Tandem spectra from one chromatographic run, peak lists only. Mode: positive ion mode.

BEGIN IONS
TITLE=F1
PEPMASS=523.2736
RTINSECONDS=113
59.0620 16
86.0969 1
104.1051 5
105.1109 2
124.9955 1
184.0739 27
185.0749 6
258.1101 3
339.2919 1
340.2955 2
394.3525 2
463.3333 2
505.3458 18
523.2726 100
END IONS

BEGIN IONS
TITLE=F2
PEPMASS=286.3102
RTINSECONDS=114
59.0651 2
60.0503 5
69.0715 2
71.0884 2
95.0867 2
100.0393 2
123.1211 3
133.1095 4
135.0872 4
141.1244 2
143.0835 4
143.1040 3
177.1651 4
184.9926 3
233.1985 4
240.2703 7
240.2845 4
251.1991 32
254.2168 4
256.2620 27
268.2641 15
268.2959 36
268.3108 16
269.2062 31
269.2174 18
269.2507 10
269.2608 4
286.3076 100
END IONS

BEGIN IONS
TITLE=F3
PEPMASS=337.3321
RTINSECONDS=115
59.0622 100
89.0601 5
133.0815 4
151.0944 16
152.0992 12
279.0848 3
302.2971 4
319.1924 2
320.2881 25
END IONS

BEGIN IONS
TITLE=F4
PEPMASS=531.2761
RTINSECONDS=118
119.0847 4
122.0709 76
123.0736 18
409.2965 21
410.2922 100
531.2681 10
END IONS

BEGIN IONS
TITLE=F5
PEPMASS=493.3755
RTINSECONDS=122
59.0657 3
86.0973 2
124.9964 2
184.0720 51
213.1682 2
215.1401 7
223.0485 10
271.2081 11
279.1147 14
321.0274 15
321.0428 3
335.1314 2
335.1770 26
364.1732 3
377.0905 33
397.3091 8
415.3222 21
433.1540 100
433.3348 17
452.3093 5
476.2974 3
476.3190 5
END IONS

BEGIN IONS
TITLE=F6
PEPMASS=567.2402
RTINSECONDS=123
59.0626 14
295.2227 1
349.1815 3
449.2876 2
465.1921 2
507.0899 3
507.1201 2
507.1742 2
507.2079 3
523.1900 3
525.2356 3
526.2335 5
526.2518 1
567.2424 100
END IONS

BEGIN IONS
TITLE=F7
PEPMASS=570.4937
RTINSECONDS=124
89.0591 10
133.0851 22
177.1115 14
221.1390 3
283.1722 3
327.2056 3
371.2275 100
511.2834 3
553.4330 35
END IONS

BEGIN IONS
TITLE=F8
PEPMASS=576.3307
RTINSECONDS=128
88.1121 6
119.0844 14
133.0635 3
235.1450 1
263.1262 7
307.1167 2
397.2014 7
411.1809 3
531.2745 46
576.3296 100
END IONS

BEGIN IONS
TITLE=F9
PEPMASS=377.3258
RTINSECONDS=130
59.0689 8
89.0605 17
98.9727 4
107.0714 3
119.0840 2
129.0187 4
133.0857 19
147.0232 23
151.0901 6
154.9231 4
165.0278 4
175.0177 9
177.1092 5
195.1221 100
205.0487 3
214.9526 12
217.0529 11
241.0656 6
256.9640 73
257.9785 6
258.9565 3
261.0380 19
274.9801 7
295.1910 27
295.2116 10
317.0215 9
321.0266 46
342.2961 5
END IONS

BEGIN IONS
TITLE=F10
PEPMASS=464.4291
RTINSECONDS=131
88.1121 47
161.0943 2
171.1322 6
207.2190 1
292.2984 4
303.2331 9
310.3173 3
321.2426 5
423.1888 2
429.2219 2
446.2957 5
447.2996 4
447.3347 4
464.4320 100
END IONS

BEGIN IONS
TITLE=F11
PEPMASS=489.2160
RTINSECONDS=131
147.0194 14
239.0486 3
241.0619 5
254.9842 3
321.0291 30
377.0901 100
403.1309 2
429.2467 2
433.1526 45
489.2169 67
END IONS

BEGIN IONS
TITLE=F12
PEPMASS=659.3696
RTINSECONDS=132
87.0543 11
129.1017 54
129.1400 5
133.0812 1
178.1136 2
301.1425 1
460.2881 2
518.3982 1
531.2769 5
599.2526 4
642.4037 1
659.3736 100
END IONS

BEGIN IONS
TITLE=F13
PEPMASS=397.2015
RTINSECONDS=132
119.0843 43
120.0906 5
133.0657 4
135.0815 5
149.0927 3
172.1167 4
196.1261 6
197.1256 6
198.1301 8
204.1896 7
236.1359 3
263.1224 23
269.2208 10
270.2280 14
270.2378 4
287.2351 4
288.2355 12
295.1956 19
296.1967 57
337.2730 3
339.2667 3
352.3077 3
356.2063 11
362.2705 10
379.2933 4
380.2844 34
380.3391 8
397.1977 100
END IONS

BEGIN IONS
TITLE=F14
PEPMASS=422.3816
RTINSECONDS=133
88.1108 2
88.1194 1
95.0893 6
102.0869 3
127.1106 7
133.0828 2
149.0216 43
177.1127 7
195.1237 27
203.1801 6
280.2231 29
280.2462 2
298.9998 5
315.0050 7
321.2443 16
327.0457 5
340.2761 5
362.1645 5
362.2209 35
378.2417 8
381.1983 20
386.3811 26
405.2606 16
405.2691 26
405.3367 21
422.3802 100
END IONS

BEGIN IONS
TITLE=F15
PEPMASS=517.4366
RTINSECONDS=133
59.0620 20
103.0866 1
111.0992 1
122.0710 3
295.2010 2
353.2289 1
396.2778 1
397.1942 2
397.2064 1
413.2792 3
437.2029 2
457.1075 1
457.1649 2
457.1906 2
457.2734 3
457.3021 1
457.3268 6
458.2473 1
458.2700 2
459.1950 1
459.3493 1
479.3123 4
479.3459 1
499.1740 1
500.2294 2
500.3083 4
515.7337 2
517.4382 100
END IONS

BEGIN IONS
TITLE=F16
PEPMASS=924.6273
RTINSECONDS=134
195.1193 24
377.3271 46
394.3517 100
394.3890 2
531.2814 3
548.3029 2
569.2327 3
862.4301 4
864.4872 9
864.5516 3
864.5931 3
864.7508 3
864.9583 3
END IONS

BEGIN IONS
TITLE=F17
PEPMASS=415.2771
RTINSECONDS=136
119.0854 5
295.1938 100
296.1971 2
355.2190 28
357.3561 3
415.2812 33
END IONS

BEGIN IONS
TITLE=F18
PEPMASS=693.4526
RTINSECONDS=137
184.0728 1
377.1985 2
437.2156 1
573.4171 26
633.3713 1
633.4293 15
652.4046 1
693.4577 100
END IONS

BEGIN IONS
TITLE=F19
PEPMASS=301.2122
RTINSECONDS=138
255.2859 5
271.2814 17
283.2822 18
301.2082 100
END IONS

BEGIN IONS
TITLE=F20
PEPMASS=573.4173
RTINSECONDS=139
217.0566 1
261.0397 2
295.2056 2
434.3048 1
453.1655 3
453.1858 15
469.1441 2
471.1908 1
513.1771 8
513.2328 1
555.3745 1
556.3428 2
573.4182 100
END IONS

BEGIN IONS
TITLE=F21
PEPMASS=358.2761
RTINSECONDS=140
59.0628 5
59.0717 2
67.0570 3
81.0714 2
91.0558 2
95.0836 1
98.9786 3
137.1343 1
139.1099 1
152.0618 2
165.0743 2
222.2309 1
229.0352 2
240.2346 1
243.2548 2
254.2813 14
256.9647 11
267.2045 2
295.2478 2
297.9954 2
312.2833 4
316.1889 2
340.3372 2
340.3625 3
341.0960 44
341.2093 3
341.2473 7
358.2786 100
END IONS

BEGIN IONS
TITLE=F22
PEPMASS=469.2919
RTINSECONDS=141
177.1110 1
281.2516 1
283.1694 3
284.1646 1
343.2227 30
409.2096 1
409.2353 2
469.2944 100
END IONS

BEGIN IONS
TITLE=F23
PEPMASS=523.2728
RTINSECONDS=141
59.0637 6
235.1460 1
353.3155 2
381.2897 1
521.6016 1
523.2758 100
END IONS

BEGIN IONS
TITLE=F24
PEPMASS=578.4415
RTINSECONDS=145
119.0860 5
205.0787 2
235.1529 2
270.2792 3
282.2778 5
300.2893 100
301.1429 5
437.3290 8
518.1757 2
533.2858 11
533.3207 2
560.3254 2
561.3612 2
578.4335 33
END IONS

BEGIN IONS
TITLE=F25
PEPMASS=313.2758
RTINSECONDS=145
59.0638 3
91.0537 60
95.0867 2
121.0297 3
149.0226 100
170.0769 4
172.1745 4
205.0846 27
235.1478 3
239.0739 4
281.2438 13
295.1926 7
313.2767 25
END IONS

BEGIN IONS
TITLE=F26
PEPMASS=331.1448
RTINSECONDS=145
91.0518 4
92.0564 4
98.9840 3
147.0815 4
149.0233 12
150.0238 9
174.9862 4
205.0896 10
205.1011 6
206.0845 6
219.1147 4
220.1235 100
223.1482 7
225.0701 7
235.1462 82
236.1227 6
237.1662 11
251.1382 8
251.1471 4
254.9875 4
281.1114 9
282.2490 21
313.3039 5
313.3325 3
314.1454 23
314.2815 26
316.1946 3
331.1446 88
END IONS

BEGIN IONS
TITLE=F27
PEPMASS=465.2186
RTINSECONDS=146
59.0629 10
119.0844 3
165.0473 2
180.0985 3
197.0703 4
220.1230 32
223.1510 17
225.0721 8
235.1490 100
237.1608 11
237.1750 11
251.1290 3
251.1525 4
281.1095 11
295.1802 4
299.1146 15
301.1508 9
313.1343 6
331.1444 82
345.2039 18
345.2221 8
361.1971 15
364.2787 5
403.2106 5
405.2059 3
405.2292 11
405.2434 2
405.2665 7
END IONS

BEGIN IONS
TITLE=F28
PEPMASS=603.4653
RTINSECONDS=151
321.2090 100
339.2222 3
603.4666 79
END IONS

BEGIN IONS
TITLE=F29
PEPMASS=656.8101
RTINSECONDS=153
337.0236 2
393.0892 2
525.1823 8
526.1821 4
527.1874 7
581.2439 31
582.2443 9
583.2487 37
637.3068 100
638.3072 4
639.3119 95
640.3145 10
648.2993 4
654.3320 18
656.8071 37
END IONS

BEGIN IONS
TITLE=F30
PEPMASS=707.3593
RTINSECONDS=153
69.0478 1
71.0608 18
184.0690 4
184.0824 1
327.2211 1
365.2526 1
587.4810 5
625.4406 2
637.2989 1
637.3224 5
654.3339 3
659.2651 1
659.2751 1
659.3003 7
677.2720 4
690.3875 2
707.3566 100
END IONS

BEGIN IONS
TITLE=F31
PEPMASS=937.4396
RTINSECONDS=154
301.1413 35
583.3954 3
637.3078 4
638.3122 3
659.2900 95
937.4459 100
END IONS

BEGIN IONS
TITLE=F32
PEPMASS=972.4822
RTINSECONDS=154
525.1791 3
581.2446 17
637.3065 100
638.3137 9
654.3337 40
655.3391 3
972.4843 27
END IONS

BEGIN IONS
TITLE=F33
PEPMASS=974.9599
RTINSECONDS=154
581.2442 15
637.3070 100
638.3110 12
639.3132 5
640.3165 3
654.3324 20
655.3340 3
659.2889 70
660.2933 5
966.4554 4
974.9628 68
END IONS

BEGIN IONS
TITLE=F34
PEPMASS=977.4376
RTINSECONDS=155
638.3148 2
659.2885 100
660.2906 6
977.4404 92
END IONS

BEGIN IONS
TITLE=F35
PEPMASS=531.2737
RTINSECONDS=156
119.0849 38
133.0639 8
135.0783 1
235.1491 3
237.1605 1
243.1006 2
253.1573 1
261.1084 1
263.1276 6
307.1161 4
397.2005 11
410.3109 1
411.1815 8
531.2758 100
END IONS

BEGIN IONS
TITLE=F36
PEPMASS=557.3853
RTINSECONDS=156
81.0455 1
122.0707 17
126.0358 1
325.1167 1
372.2314 1
436.3242 25
555.6169 1
557.3887 100
END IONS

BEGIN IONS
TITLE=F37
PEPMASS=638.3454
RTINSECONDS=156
337.0243 7
338.0289 3
393.0866 6
394.0901 6
469.1173 3
470.1223 4
525.1817 10
526.1853 26
581.2440 18
582.2480 100
621.3112 2
END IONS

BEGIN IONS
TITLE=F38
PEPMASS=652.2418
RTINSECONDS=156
184.0769 4
570.2474 3
579.2123 3
579.2343 4
581.2505 4
582.2257 2
582.2548 3
634.4421 2
635.2935 100
637.3163 10
END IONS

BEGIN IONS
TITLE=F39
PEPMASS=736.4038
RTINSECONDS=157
83.0853 1
100.0872 1
100.1127 8
365.3279 1
383.3317 6
401.3497 1
418.3610 1
418.3774 2
525.1899 1
536.3525 1
581.2468 6
637.3077 16
638.3163 1
654.3321 8
706.2567 1
706.2874 1
734.0243 1
736.4071 100
END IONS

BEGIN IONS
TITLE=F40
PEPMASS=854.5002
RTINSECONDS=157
581.2425 15
637.3069 100
638.3122 4
654.3344 62
655.3450 2
854.4993 3
END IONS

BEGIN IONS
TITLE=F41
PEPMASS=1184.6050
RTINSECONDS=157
119.0853 2
397.2005 5
411.1805 2
531.2743 100
548.3011 13
637.3104 5
1184.6036 51
END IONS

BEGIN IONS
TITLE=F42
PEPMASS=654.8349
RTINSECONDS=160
337.0242 6
393.0870 6
469.1184 4
525.1812 20
526.1842 3
581.2437 64
582.2484 16
637.3061 100
638.3120 54
654.8331 3
END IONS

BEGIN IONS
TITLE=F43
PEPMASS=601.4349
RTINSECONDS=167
71.0619 100
89.0633 5
133.0871 10
177.1135 4
219.1730 5
221.1353 4
323.1521 3
348.1982 5
365.1935 7
366.1921 3
415.2390 3
415.2694 3
416.2578 9
447.1922 2
470.2270 4
471.2624 3
472.2328 20
516.1672 2
528.3004 7
531.2808 4
533.2766 14
541.1487 4
541.2133 4
541.3000 7
541.3487 4
565.2633 3
583.2769 31
592.9238 29
END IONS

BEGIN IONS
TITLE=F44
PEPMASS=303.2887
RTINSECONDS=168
55.0527 7
59.0632 71
88.1156 25
107.0722 100
181.0159 35
220.9724 91
303.2847 61
END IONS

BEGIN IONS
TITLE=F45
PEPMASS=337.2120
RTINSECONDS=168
59.0623 100
279.0878 5
337.2120 68
END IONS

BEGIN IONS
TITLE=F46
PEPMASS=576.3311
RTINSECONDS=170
119.0837 21
133.0643 5
243.0981 2
263.1276 7
307.1098 3
397.2047 10
411.1739 8
531.2775 100
558.3904 3
576.3304 74
END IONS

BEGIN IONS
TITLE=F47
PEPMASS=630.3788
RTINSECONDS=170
100.1125 10
119.0883 6
263.1239 2
263.1411 2
397.1937 17
489.3580 2
531.2762 48
568.2069 3
630.3713 100
END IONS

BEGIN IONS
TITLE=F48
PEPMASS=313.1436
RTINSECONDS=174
65.0400 3
91.0544 62
121.0313 3
137.1349 2
149.0216 100
205.0836 33
235.2464 3
239.0736 9
245.2402 4
253.1944 4
255.1273 4
263.2347 13
271.9337 5
281.2462 6
295.1778 2
313.1469 58
END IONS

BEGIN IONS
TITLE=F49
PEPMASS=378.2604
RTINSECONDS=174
59.0660 3
83.0842 15
100.1121 100
256.9596 8
257.9656 5
262.0462 5
297.0115 11
END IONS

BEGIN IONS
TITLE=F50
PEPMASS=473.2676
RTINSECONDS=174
59.0626 14
88.1126 7
194.0958 2
195.0999 2
301.1401 8
455.3121 3
471.7558 4
473.2675 100
END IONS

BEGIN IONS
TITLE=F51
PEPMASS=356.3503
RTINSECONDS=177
83.0906 1
84.0829 1
88.1122 3
106.0873 1
135.1156 1
181.1215 1
251.9704 1
253.1558 1
255.1303 1
265.1887 4
268.0060 4
274.1127 2
338.3356 11
339.1960 1
339.2908 3
339.3273 4
356.3508 100
END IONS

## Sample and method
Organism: Homo sapiens
Sample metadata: material: cultured hepatoma cells; treatment: oleic acid 200 uM; time: 24 h; method: positive mode QTOF lipidomics; medium: delipidated serum DMEM; strain: HuH-7 Lok; genotype: GCKR P446L overexpression
Data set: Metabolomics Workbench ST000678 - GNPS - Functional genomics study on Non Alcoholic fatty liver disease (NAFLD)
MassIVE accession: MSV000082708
